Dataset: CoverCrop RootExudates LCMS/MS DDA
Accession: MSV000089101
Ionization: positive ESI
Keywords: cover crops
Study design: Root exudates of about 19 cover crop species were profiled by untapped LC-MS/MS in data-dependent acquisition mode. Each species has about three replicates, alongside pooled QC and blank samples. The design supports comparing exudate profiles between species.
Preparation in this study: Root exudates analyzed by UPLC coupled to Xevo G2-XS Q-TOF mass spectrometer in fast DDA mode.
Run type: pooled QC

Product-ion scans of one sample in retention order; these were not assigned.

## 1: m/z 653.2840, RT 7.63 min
# mass/charge, I
131.0506, 28
202.1240, 8
230.1185, 7
243.1133, 12
259.1017, 6
259.1120, 8
279.1345, 100
280.1384, 13
367.1678, 7
375.1719, 12
376.1818, 5
396.1841, 5
396.2027, 8
424.1878, 8

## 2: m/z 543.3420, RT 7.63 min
# mass/charge, I
72.0811, 6
320.2577, 74
321.2650, 11
338.2703, 64
339.2755, 11
366.2657, 34
367.2687, 8
384.2798, 5
391.3317, 18
419.3269, 13
437.3376, 100
438.3430, 21
465.3347, 14
483.3424, 12

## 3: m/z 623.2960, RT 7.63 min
# mass/charge, I
146.0604, 78
182.1603, 72
205.1022, 34
210.1516, 88
233.0921, 100
282.1241, 63
343.2092, 56
355.2076, 44
451.3675, 42
522.7993, 36
569.3455, 78
591.2831, 54
592.8454, 42
614.3325, 45

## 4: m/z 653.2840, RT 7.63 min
# mass/charge, I
131.0502, 27
146.0596, 12
202.1234, 9
215.1217, 5
230.1161, 8
243.1147, 16
259.1076, 19
279.1346, 100
280.1398, 10
367.1701, 7
375.1720, 14
396.1920, 17
424.1878, 10
653.2888, 5

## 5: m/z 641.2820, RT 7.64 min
# mass/charge, I
70.0651, 6
105.0355, 8
146.0615, 12
190.1238, 9
243.1139, 11
243.1250, 6
259.1094, 26
279.1353, 100
280.1367, 10
320.1876, 4
363.1717, 32
364.1705, 5
379.1678, 6
396.1921, 8

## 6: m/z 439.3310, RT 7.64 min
# mass/charge, I
107.0864, 64
133.1014, 55
135.1197, 55
147.1139, 52
149.1323, 78
161.1344, 49
173.1363, 56
177.1627, 45
187.1453, 67
201.1656, 100
213.1690, 47
219.1768, 45
245.1849, 49
285.2227, 50

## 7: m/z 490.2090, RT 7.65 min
# mass/charge, I
119.0933, 100
166.1601, 63
254.1893, 46
267.1439, 46
297.1818, 71
313.1883, 45
321.0959, 53
333.1265, 87
366.7314, 77
409.1608, 48
431.2055, 76
472.2314, 63
473.3541, 46
490.2123, 48

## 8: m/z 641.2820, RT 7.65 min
# mass/charge, I
146.0608, 13
190.1242, 8
218.1204, 8
229.0496, 15
243.1138, 16
259.1073, 28
279.1349, 100
280.1380, 12
363.1732, 40
364.1751, 10
367.1682, 9
379.1687, 8
396.1994, 12
424.1902, 8

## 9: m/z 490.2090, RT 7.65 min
# mass/charge, I
110.0668, 42
124.0523, 45
161.1396, 46
216.2010, 59
231.2153, 41
258.1647, 40
261.1536, 43
290.1537, 92
359.1745, 45
393.2174, 100
405.1600, 55
427.2757, 69
431.2426, 41
448.2748, 51

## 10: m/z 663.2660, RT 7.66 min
# mass/charge, I
137.0992, 49
237.1960, 53
294.2497, 43
349.1431, 53
372.2144, 91
383.0791, 46
434.2453, 45
448.2126, 100
591.2972, 48
600.2202, 93
630.0183, 45
635.2647, 61
636.3244, 90
645.1600, 42

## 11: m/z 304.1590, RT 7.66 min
# mass/charge, I
95.0833, 11
105.0714, 21
107.0923, 10
119.0863, 12
123.0521, 58
123.0618, 64
125.0959, 10
133.0981, 16
173.0975, 11
188.1403, 12
199.1502, 13
248.1272, 100
263.1303, 20
295.0097, 13

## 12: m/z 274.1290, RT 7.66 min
# mass/charge, I
128.0597, 33
133.1010, 78
136.0759, 49
146.0978, 38
147.1221, 54
163.0619, 38
174.1237, 34
175.1290, 32
191.0771, 38
205.1256, 32
217.1028, 47
231.1062, 66
231.1165, 53
259.1405, 100

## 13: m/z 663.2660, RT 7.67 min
# mass/charge, I
133.0879, 69
248.0983, 35
251.0496, 23
363.0971, 53
378.1639, 38
379.1749, 32
500.2195, 26
558.8254, 29
587.1276, 53
613.1357, 28
617.3605, 24
618.3098, 24
621.1678, 43
635.2892, 100

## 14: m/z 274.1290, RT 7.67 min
# mass/charge, I
118.9328, 44
161.1145, 45
165.0795, 43
174.1228, 70
176.1102, 43
191.0792, 100
192.0816, 58
205.0896, 52
210.1081, 60
232.1159, 55
258.1235, 85
258.1354, 51
259.1400, 95
260.1441, 48

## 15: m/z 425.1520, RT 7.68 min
# mass/charge, I
209.1052, 17
230.1187, 13
243.0274, 11
291.1230, 14
307.1500, 26
351.1394, 100
351.1584, 23
352.1452, 17
365.1618, 25
385.1428, 18
393.1591, 18
397.1388, 16
397.1582, 13
408.2187, 23

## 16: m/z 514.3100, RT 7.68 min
# mass/charge, I
124.1163, 5
125.0977, 7
152.1080, 100
153.1165, 8
170.1118, 7
170.1242, 12
171.1063, 6
245.1379, 5
252.1964, 33
252.2146, 7
270.2006, 12
326.2377, 11
474.3336, 7
496.3294, 5

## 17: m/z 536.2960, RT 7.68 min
# mass/charge, I
114.0952, 13
204.1392, 13
292.1927, 100
293.1842, 17
348.2116, 22
348.2249, 19
349.2165, 11
409.9815, 11
412.9650, 11
420.2643, 14
437.2401, 12
443.3192, 11
495.1514, 21
496.1299, 11

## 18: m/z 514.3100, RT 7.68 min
# mass/charge, I
100.1122, 9
125.1069, 7
152.1087, 100
170.1212, 7
171.1009, 11
232.1535, 9
245.1387, 8
252.1951, 38
266.2162, 10
270.2087, 14
308.1230, 7
358.1131, 7
496.3254, 10
514.3058, 7

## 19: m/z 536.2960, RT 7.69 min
# mass/charge, I
124.0583, 26
125.0962, 26
179.1055, 38
193.1177, 25
245.1520, 64
292.1869, 100
292.2018, 46
309.1599, 39
348.2150, 55
455.1473, 28
460.2059, 53
473.3223, 74
489.2466, 28
515.7383, 45

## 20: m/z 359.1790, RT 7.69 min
# mass/charge, I
111.0072, 23
129.0179, 100
139.0015, 22
157.0142, 7
183.0660, 6
185.0850, 10

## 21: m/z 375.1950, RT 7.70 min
# mass/charge, I
119.0879, 49
135.0191, 35
163.0816, 38
200.1551, 33
203.1308, 70
223.1304, 38
245.0664, 31
249.1496, 31
269.0997, 40
275.2021, 37
276.1290, 38
315.1969, 100
317.1698, 48
345.2081, 35

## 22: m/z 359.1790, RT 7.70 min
# mass/charge, I
111.0085, 23
129.0180, 100
139.0033, 36
185.0814, 11

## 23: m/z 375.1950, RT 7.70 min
# mass/charge, I
105.0330, 37
117.0760, 49
193.1294, 58
237.0773, 38
242.1203, 40
260.0914, 37
269.1060, 68
273.1582, 40
277.1495, 40
297.0995, 42
306.0897, 100
315.1969, 61
329.1261, 40
334.2264, 48

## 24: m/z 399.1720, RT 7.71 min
# mass/charge, I
207.0611, 9
271.0812, 4
281.1377, 28
283.1152, 100
284.1147, 5
284.1264, 5
297.1313, 14
327.1425, 40
328.1494, 6
343.1373, 81
344.1419, 8

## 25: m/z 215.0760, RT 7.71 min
# mass/charge, I
77.0389, 12
79.0545, 12
91.0544, 25
105.0351, 16
115.0540, 9
128.0627, 52
129.0699, 33
141.0705, 85
142.0759, 14
143.0861, 18
153.0702, 28
154.0780, 100
155.0828, 14
169.1010, 25

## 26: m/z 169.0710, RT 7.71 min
# mass/charge, I
91.0563, 8
115.0545, 36
127.0539, 5
128.0631, 29
128.0700, 9
129.0690, 13
141.0693, 63
142.0758, 9
152.0636, 23
153.0701, 100
154.0775, 72
155.0819, 4

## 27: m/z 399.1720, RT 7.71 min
# mass/charge, I
151.0016, 6
207.0638, 12
225.0712, 5
253.0703, 4
267.1244, 7
271.0816, 6
281.1342, 23
283.1161, 100
284.1190, 9
297.1315, 25
327.1430, 41
343.1372, 95
344.1383, 8

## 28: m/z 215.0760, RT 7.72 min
# mass/charge, I
77.0385, 14
81.0709, 16
91.0549, 40
105.0342, 20
115.0566, 13
128.0623, 68
129.0704, 32
141.0705, 100
142.0767, 18
143.0849, 12
153.0697, 25
154.0778, 97
155.0850, 11
169.1015, 22

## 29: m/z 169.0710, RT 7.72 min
# mass/charge, I
91.0566, 5
115.0536, 37
128.0621, 31
129.0681, 8
141.0698, 69
152.0631, 20
153.0700, 100
154.0777, 66
155.0828, 6

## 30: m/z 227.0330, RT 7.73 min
# mass/charge, I
80.0507, 9
92.0497, 14
93.0587, 10
109.0093, 4
118.0529, 5
124.0220, 100
149.0180, 20

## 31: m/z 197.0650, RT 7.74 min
# mass/charge, I
115.0564, 32
128.0606, 24
129.0667, 19
141.0691, 59
142.0836, 19
153.0720, 86
154.0776, 100
155.0854, 17
178.0745, 12
178.0827, 36
179.0863, 75
181.0644, 74
182.0734, 74
182.0813, 30

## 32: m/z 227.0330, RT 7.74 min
# mass/charge, I
80.0503, 11
92.0489, 15
109.0100, 4
118.0557, 8
124.0218, 100
149.0162, 21
149.0239, 8
150.0223, 5
194.0871, 6

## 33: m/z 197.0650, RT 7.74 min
# mass/charge, I
115.0515, 21
128.0643, 23
141.0681, 62
142.0779, 17
152.0654, 34
153.0718, 100
154.0759, 91
154.0851, 21
165.0708, 16
178.0762, 19
178.0854, 24
179.0863, 92
181.0659, 40
182.0714, 99

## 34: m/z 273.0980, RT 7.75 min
# mass/charge, I
50.0197, 38
105.0348, 100
112.9989, 99
129.0773, 49
147.1207, 39
155.0891, 40
171.1193, 47
174.1264, 55
181.1089, 59
191.0768, 90
212.1718, 54
216.1726, 38
246.1041, 47
256.1371, 75

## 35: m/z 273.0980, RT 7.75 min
# mass/charge, I
88.0748, 50
107.0910, 56
134.0995, 51
145.1048, 56
150.1106, 100
158.0648, 65
167.0984, 44
176.1194, 74
188.1444, 83
231.1042, 91
232.1713, 74
244.1130, 58
258.1206, 47
259.2364, 86

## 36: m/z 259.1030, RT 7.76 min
# mass/charge, I
91.0557, 47
105.0372, 22
105.0689, 68
105.0791, 19
128.0617, 37
129.0692, 65
142.0767, 40
143.0841, 95
157.0949, 36
157.1030, 100
171.0768, 19
185.1326, 29
213.1251, 21
231.1100, 24

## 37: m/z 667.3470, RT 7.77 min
# mass/charge, I
171.1195, 39
241.1581, 36
303.1555, 33
403.2167, 44
421.7363, 30
457.2669, 42
518.9114, 32
535.3051, 41
540.7786, 35
632.5035, 32
638.3361, 41
641.8563, 35
650.3260, 35
651.3566, 100

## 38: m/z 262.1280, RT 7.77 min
# mass/charge, I
91.0570, 25
95.0509, 13
107.0804, 13
175.0564, 12
191.0821, 17
216.1440, 14
220.1110, 38
232.1094, 46
232.1280, 14
246.1210, 32
246.1341, 50
247.1321, 100
247.1454, 85
248.1365, 13

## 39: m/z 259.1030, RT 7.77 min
# mass/charge, I
91.0562, 17
105.0717, 25
128.0623, 25
129.0707, 45
143.0849, 62
144.0872, 14
155.0879, 9
156.0956, 9
157.1026, 100
158.1093, 9
171.0796, 20
172.0943, 10
185.1326, 16
213.1248, 12

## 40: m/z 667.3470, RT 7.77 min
# mass/charge, I
265.1088, 45
265.1196, 80
397.2311, 46
399.2028, 57
453.1213, 100
584.3576, 66
595.4264, 42
601.3380, 57
622.3303, 86
627.2977, 45
650.2883, 46
650.3171, 72
651.3649, 59
658.3857, 74

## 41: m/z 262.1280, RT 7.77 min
# mass/charge, I
129.0706, 15
153.0408, 14
164.0414, 21
206.1060, 34
220.1106, 19
220.1287, 20
232.1161, 47
233.1225, 25
234.1260, 15
246.1330, 83
247.1356, 100
248.1485, 18
248.1573, 14
260.1490, 19

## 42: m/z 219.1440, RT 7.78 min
# mass/charge, I
79.0617, 13
119.0890, 13
121.1004, 44
122.1112, 11
131.0877, 12
133.0998, 35
143.0713, 13
147.0438, 24
147.1197, 12
163.1099, 11
178.0767, 11
203.1343, 22
203.1468, 100
204.1455, 12

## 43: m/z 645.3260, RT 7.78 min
# mass/charge, I
207.0633, 46
263.1106, 48
278.1161, 49
338.1657, 100
411.2306, 47
457.1887, 47
461.2934, 57
482.1892, 57
505.8328, 46
566.1420, 48
603.2947, 66
610.3307, 48
616.3192, 72
616.3345, 60

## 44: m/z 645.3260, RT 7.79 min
# mass/charge, I
143.1093, 8
208.0744, 12
269.2154, 9
342.1425, 9
367.2561, 8
388.2317, 10
397.2021, 9
413.1239, 11
486.1976, 16
491.2621, 9
545.3186, 9
627.3369, 9
636.8492, 19
645.3192, 100

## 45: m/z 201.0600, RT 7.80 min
# mass/charge, I
77.0403, 9
91.0539, 16
115.0551, 52
127.0508, 8
127.0584, 15
128.0628, 48
129.0707, 74
130.0735, 8
141.0716, 14
142.0767, 19
153.0706, 79
154.0761, 39
154.0838, 11
155.0856, 100

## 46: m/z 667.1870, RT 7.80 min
# mass/charge, I
149.0262, 23
207.0699, 21
215.0952, 32
265.1087, 100
305.0985, 20
349.1893, 11
443.1313, 16
453.1132, 86
453.1349, 34
454.1168, 9
454.1273, 25
482.8878, 9
588.3852, 17
649.3069, 12

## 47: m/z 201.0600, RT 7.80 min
# mass/charge, I
77.0394, 13
91.0536, 10
115.0532, 44
115.0592, 15
127.0527, 26
128.0613, 38
128.0689, 23
129.0690, 77
141.0703, 15
142.0771, 16
153.0714, 81
154.0771, 43
155.0860, 100
156.0936, 10

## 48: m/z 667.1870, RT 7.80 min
# mass/charge, I
207.0724, 9
215.0868, 23
265.1068, 56
266.1106, 10
403.1066, 13
453.1143, 100
453.1384, 20
454.1440, 13
596.3072, 9
606.3328, 7
642.9899, 7
658.3388, 8

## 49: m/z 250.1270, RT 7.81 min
# mass/charge, I
163.0550, 5
177.0723, 6
177.0790, 9
189.0748, 9
189.0880, 6
206.0941, 5
208.1124, 33
208.1278, 7
220.1153, 9
221.1199, 100
222.1267, 11
234.1212, 5
234.1307, 5
235.1362, 15

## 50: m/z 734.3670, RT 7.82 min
# mass/charge, I
116.0703, 18
116.0770, 9
146.0580, 14
205.1066, 5
224.1627, 7
233.0921, 13
233.1026, 6
378.1490, 7
396.1550, 100
397.1603, 30
438.2415, 9
511.2151, 16
601.3033, 11
619.3030, 6

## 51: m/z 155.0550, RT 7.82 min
# mass/charge, I
72.9370, 4
72.9474, 4
77.0418, 8
101.0477, 5
114.0531, 5
115.0561, 99
126.0486, 12
127.0549, 75
128.0622, 100
129.0716, 29
152.0641, 40
153.0676, 57
153.0774, 27

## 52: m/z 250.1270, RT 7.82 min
# mass/charge, I
143.0853, 7
149.0454, 7
163.0530, 6
163.0621, 7
177.0753, 16
185.1400, 7
206.0944, 5
208.1130, 56
208.1229, 16
220.1158, 9
221.1211, 100
222.1313, 13
234.1332, 9
235.1340, 9

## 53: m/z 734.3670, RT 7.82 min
# mass/charge, I
116.0702, 19
146.0594, 9
233.0935, 28
368.1648, 12
396.1554, 100
397.1580, 18
428.2625, 7
438.2441, 13
511.2262, 30
512.2248, 10
601.3026, 10
602.3017, 8
620.3187, 6
734.3608, 29

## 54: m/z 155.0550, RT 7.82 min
# mass/charge, I
89.0418, 6
101.0406, 5
115.0548, 100
115.0651, 19
116.0629, 7
126.0459, 5
127.0561, 87
128.0589, 35
128.0654, 26
151.0543, 12
152.0574, 8
152.0677, 20
153.0685, 47
153.0801, 16

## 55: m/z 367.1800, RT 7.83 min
# mass/charge, I
139.0559, 100
163.0625, 77
165.0815, 50
181.0662, 85
221.1173, 64
221.1434, 62
238.2561, 46
247.1628, 41
251.0905, 67
275.1154, 39
285.1891, 60
300.0432, 41
327.1613, 75
349.2128, 47

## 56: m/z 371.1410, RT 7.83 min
# mass/charge, I
100.0498, 8
107.0822, 14
209.1094, 8
227.1040, 7
227.1716, 12
272.1835, 8
279.1253, 13
289.1160, 100
290.1209, 9
290.1362, 12
304.0264, 7
313.2090, 13
317.2568, 14
331.1851, 9

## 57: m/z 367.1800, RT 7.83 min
# mass/charge, I
105.0703, 30
119.0859, 58
133.0604, 29
139.0573, 100
153.0711, 40
161.1041, 47
179.0958, 32
181.0632, 58
181.0718, 47
185.1731, 38
250.1213, 32
279.1116, 29
287.2079, 30
288.1328, 45

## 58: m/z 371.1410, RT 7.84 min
# mass/charge, I
100.0803, 12
111.0478, 10
130.0833, 10
143.0884, 10
149.0976, 9
205.0880, 16
240.2711, 14
279.1385, 12
289.1095, 100
289.1248, 26
292.2065, 19
311.2557, 15
315.1233, 17
327.1863, 13

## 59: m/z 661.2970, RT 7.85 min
# mass/charge, I
149.0267, 7
207.0675, 35
215.0918, 100
215.1030, 21
265.1090, 84
327.0652, 11
332.1722, 10
421.1497, 20
468.2581, 7
475.2421, 8
517.3557, 8
580.2234, 9
590.3246, 9
608.5554, 6

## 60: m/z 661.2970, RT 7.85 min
# mass/charge, I
157.0490, 7
207.0662, 27
207.0767, 15
215.0904, 100
265.1089, 60
295.1783, 9
329.1368, 12
421.1484, 13
459.5078, 8
465.1770, 6
569.3661, 15
579.2610, 10
598.3116, 10
644.3360, 7

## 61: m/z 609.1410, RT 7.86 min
# mass/charge, I
127.0208, 4
175.1240, 5
207.0663, 11
207.0775, 6
229.0475, 100
230.0585, 6
251.1967, 5
266.1163, 4
303.1686, 6
366.1362, 5
396.0741, 5
413.1351, 8
435.1123, 21
435.1256, 6

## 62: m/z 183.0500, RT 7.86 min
# mass/charge, I
97.9708, 15
100.9578, 15
115.0542, 42
115.0596, 24
127.0493, 14
127.0590, 35
128.0587, 26
128.0668, 18
129.0702, 25
152.0588, 15
153.0696, 100
154.0798, 43
165.0700, 28
168.0573, 22

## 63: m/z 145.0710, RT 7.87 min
# mass/charge, I
77.0392, 15
79.0549, 15
91.0578, 26
103.0556, 20
105.0694, 100
106.0722, 12
115.0551, 94
116.0589, 27
127.0508, 14
127.0562, 15
128.0595, 29
129.0691, 64
130.0723, 25
130.0824, 38

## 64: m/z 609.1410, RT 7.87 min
# mass/charge, I
171.0134, 5
207.0637, 12
207.0774, 5
229.0467, 100
230.0521, 11
265.1026, 4
265.1154, 4
395.0648, 4
395.0897, 6
403.1064, 4
435.1045, 25
551.1138, 5

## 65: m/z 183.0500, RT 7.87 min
# mass/charge, I
100.9571, 11
115.0559, 38
127.0546, 33
128.0605, 33
129.0758, 12
152.0596, 9
152.0654, 28
153.0709, 100
153.0810, 27
154.0796, 42
155.0817, 22
155.0948, 14
165.0695, 33
168.0542, 19

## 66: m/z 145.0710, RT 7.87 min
# mass/charge, I
91.0576, 15
103.0572, 29
105.0675, 60
105.0753, 28
115.0552, 100
116.0583, 28
117.0683, 20
127.0537, 29
127.0621, 14
128.0624, 82
129.0655, 53
129.0747, 88
130.0792, 37
143.0910, 14

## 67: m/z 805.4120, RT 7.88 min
# mass/charge, I
274.1217, 7
437.1796, 7
556.2401, 100
556.2736, 7
557.2286, 6
557.2451, 10
805.4209, 67

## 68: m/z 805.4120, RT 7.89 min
# mass/charge, I
146.0652, 4
274.1193, 7
318.3043, 2
375.1642, 2
411.1805, 4
437.1839, 6
437.2009, 2
522.2158, 2
538.2370, 4
556.2407, 48
557.2291, 5
557.2459, 14
771.1349, 5
805.4197, 100

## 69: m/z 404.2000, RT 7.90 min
# mass/charge, I
175.1119, 14
175.1209, 5
203.1070, 91
204.1116, 10
231.1025, 18
235.1341, 57
236.1384, 6
263.1284, 100
264.1330, 14
267.1587, 9

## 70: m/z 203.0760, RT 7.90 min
# mass/charge, I
77.0395, 23
91.0536, 98
103.0560, 33
105.0717, 85
117.0737, 32
119.0835, 74
128.0621, 27
129.0735, 47
141.0680, 25
142.0762, 100
143.0831, 27
145.0639, 61
146.0745, 24
160.0869, 83

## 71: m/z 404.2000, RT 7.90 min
# mass/charge, I
147.1183, 5
175.1123, 18
203.1072, 100
204.1098, 12
207.1385, 8
217.1249, 4
231.1018, 14
235.1333, 54
263.1279, 99
264.1316, 12
264.1408, 4
267.1591, 10
295.1611, 5

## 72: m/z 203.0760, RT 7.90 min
# mass/charge, I
91.0562, 33
105.0705, 93
115.0555, 31
117.0695, 51
119.0850, 99
127.0534, 26
141.0699, 39
142.0784, 100
143.0826, 25
145.0649, 69
157.1034, 31
159.0803, 26
160.0883, 44
175.1156, 37

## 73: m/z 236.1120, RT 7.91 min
# mass/charge, I
220.1146, 12
221.1210, 100
222.1259, 8

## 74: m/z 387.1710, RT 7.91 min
# mass/charge, I
132.0652, 9
165.0954, 9
175.0179, 100
176.0680, 10
203.1097, 54
221.1583, 14
227.0494, 11
275.0606, 10
276.0735, 12
326.1757, 10
328.1793, 10
331.1272, 13
331.8989, 14
351.2153, 12

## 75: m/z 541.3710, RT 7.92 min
# mass/charge, I
117.0898, 100
117.0956, 33
175.1345, 59
262.0813, 32
279.1184, 23
314.0935, 28
373.1887, 29
414.2179, 21
429.1376, 27
441.7926, 28
442.3676, 32
511.2530, 23
534.2708, 47
541.3652, 38

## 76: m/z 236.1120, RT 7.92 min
# mass/charge, I
194.1076, 5
206.0948, 6
220.1138, 15
221.1212, 100
222.1239, 15

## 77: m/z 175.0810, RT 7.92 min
# mass/charge, I
91.0521, 43
91.0578, 67
105.0679, 45
105.0726, 19
115.0538, 26
117.0688, 100
119.0840, 41
119.0909, 49
121.1049, 22
141.0746, 18
142.0796, 23
145.0666, 26
159.0844, 22
160.0956, 18

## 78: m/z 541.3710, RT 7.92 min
# mass/charge, I
59.0489, 15
115.0723, 14
117.0898, 100
133.0705, 11
177.1026, 10
207.0656, 12
210.1236, 18
217.1675, 11
225.1248, 14
227.1531, 11
350.1760, 18
408.7049, 17
501.2188, 12
513.2484, 16

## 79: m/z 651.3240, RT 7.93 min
# mass/charge, I
146.0601, 38
196.1716, 6
219.1132, 9
224.1629, 7
247.1077, 100
248.1113, 12
283.1278, 8
369.2180, 6
383.1604, 8
410.1707, 6
428.1820, 34
429.1866, 6

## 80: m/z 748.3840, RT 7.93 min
# mass/charge, I
116.0713, 7
146.0615, 4
224.1642, 6
247.1104, 16
279.1338, 6
369.2150, 6
382.1786, 6
392.1759, 5
410.1716, 100
411.1754, 17
452.2563, 7
525.2346, 24
615.3309, 5
748.3843, 9

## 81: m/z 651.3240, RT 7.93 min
# mass/charge, I
146.0605, 45
196.1710, 5
219.1125, 8
224.1658, 13
247.1081, 100
248.1118, 11
282.1155, 7
283.1276, 9
369.2173, 7
383.1627, 8
410.1722, 6
428.1827, 33
429.1848, 7

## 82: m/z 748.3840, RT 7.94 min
# mass/charge, I
116.0707, 12
116.0782, 17
146.0575, 14
229.0990, 17
247.1110, 27
392.1574, 11
410.1693, 100
410.1886, 39
411.1750, 26
452.2626, 23
525.2270, 10
615.3165, 11
633.3351, 16
748.3897, 25

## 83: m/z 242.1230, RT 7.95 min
# mass/charge, I
172.1139, 6
200.1069, 100
201.1095, 6
201.1205, 6
209.1186, 13
212.1093, 33
212.1200, 7
213.1129, 5
214.1226, 9
224.1451, 5
226.1220, 5
227.1362, 6

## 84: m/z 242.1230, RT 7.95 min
# mass/charge, I
172.1105, 8
186.0884, 5
186.0969, 7
198.0974, 4
200.1081, 100
201.1110, 8
208.1157, 6
209.1268, 11
212.1074, 18
213.1149, 5
214.1199, 4
214.1288, 4
224.1458, 10
227.1269, 5

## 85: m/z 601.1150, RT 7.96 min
# mass/charge, I
149.0225, 4
207.0658, 20
229.0473, 100
230.0511, 6
435.1090, 4

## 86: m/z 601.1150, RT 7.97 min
# mass/charge, I
149.0230, 6
207.0654, 22
229.0473, 100
230.0516, 7
435.1034, 6

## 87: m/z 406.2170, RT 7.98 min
# mass/charge, I
177.1273, 26
205.1222, 91
206.1265, 8
233.1168, 15
237.1489, 28
265.1440, 100
266.1479, 12
269.1753, 14
297.1717, 6

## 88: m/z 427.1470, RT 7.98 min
# mass/charge, I
121.1020, 47
142.0931, 41
144.0278, 33
146.0671, 88
205.1662, 35
213.2470, 33
239.1630, 67
254.1560, 37
302.1485, 39
386.2211, 46
408.7241, 41
409.2352, 41
410.1832, 71
410.2475, 100

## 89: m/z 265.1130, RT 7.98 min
# mass/charge, I
107.0856, 41
119.0866, 20
121.0678, 28
121.0999, 32
121.1074, 18
131.0869, 33
135.0817, 69
149.0953, 62
149.1328, 33
159.1155, 57
159.1236, 24
177.1273, 100
177.1357, 38
205.1224, 32

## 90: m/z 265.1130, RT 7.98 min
# mass/charge, I
105.0692, 21
107.0862, 45
119.0870, 22
121.0648, 27
121.1013, 63
131.0858, 42
135.0811, 82
135.1158, 14
144.0941, 16
149.0974, 49
149.1340, 40
159.1179, 65
177.1282, 100
205.1231, 31

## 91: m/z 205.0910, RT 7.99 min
# mass/charge, I
91.0518, 97
91.0579, 39
93.0703, 58
105.0674, 100
105.0750, 27
107.0777, 29
107.0867, 92
119.0870, 80
121.1015, 52
129.0660, 28
131.0847, 53
135.0780, 46
144.0913, 48
149.0987, 46
